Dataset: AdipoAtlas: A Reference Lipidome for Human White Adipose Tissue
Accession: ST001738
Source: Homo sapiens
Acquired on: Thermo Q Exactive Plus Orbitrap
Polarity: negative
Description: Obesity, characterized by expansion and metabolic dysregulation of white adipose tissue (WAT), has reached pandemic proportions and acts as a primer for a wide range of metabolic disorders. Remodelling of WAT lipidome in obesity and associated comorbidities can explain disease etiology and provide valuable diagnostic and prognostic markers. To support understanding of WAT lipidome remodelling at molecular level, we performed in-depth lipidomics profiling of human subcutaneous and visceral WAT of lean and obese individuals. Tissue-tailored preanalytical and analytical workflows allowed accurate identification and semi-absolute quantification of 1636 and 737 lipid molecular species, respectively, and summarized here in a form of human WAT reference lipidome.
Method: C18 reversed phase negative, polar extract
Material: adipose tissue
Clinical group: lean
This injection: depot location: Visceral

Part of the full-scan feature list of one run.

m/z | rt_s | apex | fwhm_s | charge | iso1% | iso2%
846.623 | 1194 | 4.0e4 | 15 | 1 | 59 | -
1000.509 | 1194 | 3.8e4 | 10 | 1 | 51 | -
790.597 | 1194 | 3.2e4 | 17 | - | - | -
843.659 | 1195 | 3.6e5 | 17 | 1 | 56 | 14
306.919 | 1195 | 2.1e5 | 35 | - | - | -
816.612 | 1195 | 2.0e5 | 17 | 1 | 50 | 12
160.976 | 1195 | 1.2e5 | 3 | - | - | -
911.647 | 1195 | 8.3e4 | 15 | - | - | -
682.571 | 1195 | 7.3e4 | 8 | 1 | 55 | -
702.544 | 1195 | 4.6e4 | 11 | 1 | 52 | -
1152.762 | 1195 | 3.9e4 | 9 | 1 | 63 | -
239.059 | 1195 | 3.7e4 | 10 | - | - | -
884.600 | 1195 | 3.6e4 | 14 | - | - | -
696.615 | 1195 | 3.3e4 | 10 | - | - | -
308.916 | 1195 | 6.7e4 | 34 | - | - | -
232.915 | 1196 | 5.9e4 | 36 | - | - | -
707.594 | 1196 | 9.9e4 | 8 | 1 | 47 | -
680.575 | 1197 | 2.7e5 | 8 | 1 | 57 | -
692.611 | 1197 | 1.8e5 | 9 | 1 | 17 | -
134.865 | 1199 | 8.1e5 | 6 | - | - | -
912.650 | 1199 | 4.8e4 | 18 | - | - | -
758.591 | 1200 | 3.4e4 | 10 | 1 | 52 | -
638.573 | 1204 | 1.1e6 | 8 | 1 | 42 | 9
925.662 | 1204 | 1.1e6 | 15 | 1 | 56 | -
134.865 | 1204 | 7.4e5 | 4 | - | - | -
993.650 | 1204 | 3.6e5 | 16 | 1 | 60 | 19
1061.637 | 1204 | 1.6e5 | 16 | 1 | 57 | -
797.651 | 1204 | 1.2e5 | 13 | - | - | -
818.628 | 1204 | 1.2e5 | 18 | - | - | -
847.646 | 1204 | 1.2e5 | 17 | - | - | -
754.575 | 1204 | 1.0e5 | 12 | 1 | 44 | 12
628.544 | 1204 | 7.8e4 | 12 | 1 | 47 | 39
987.633 | 1204 | 7.2e4 | 13 | 1 | 56 | -
102.854 | 1204 | 5.1e4 | 13 | - | - | -
1055.620 | 1204 | 4.9e4 | 15 | 1 | 64 | -
655.563 | 1204 | 4.8e4 | 13 | - | - | -
990.709 | 1204 | 4.7e4 | 9 | 1 | 57 | -
928.672 | 1204 | 4.4e4 | 14 | - | - | -
983.621 | 1204 | 4.0e4 | 16 | 1 | 62 | -
1130.628 | 1204 | 3.9e4 | 17 | - | - | -
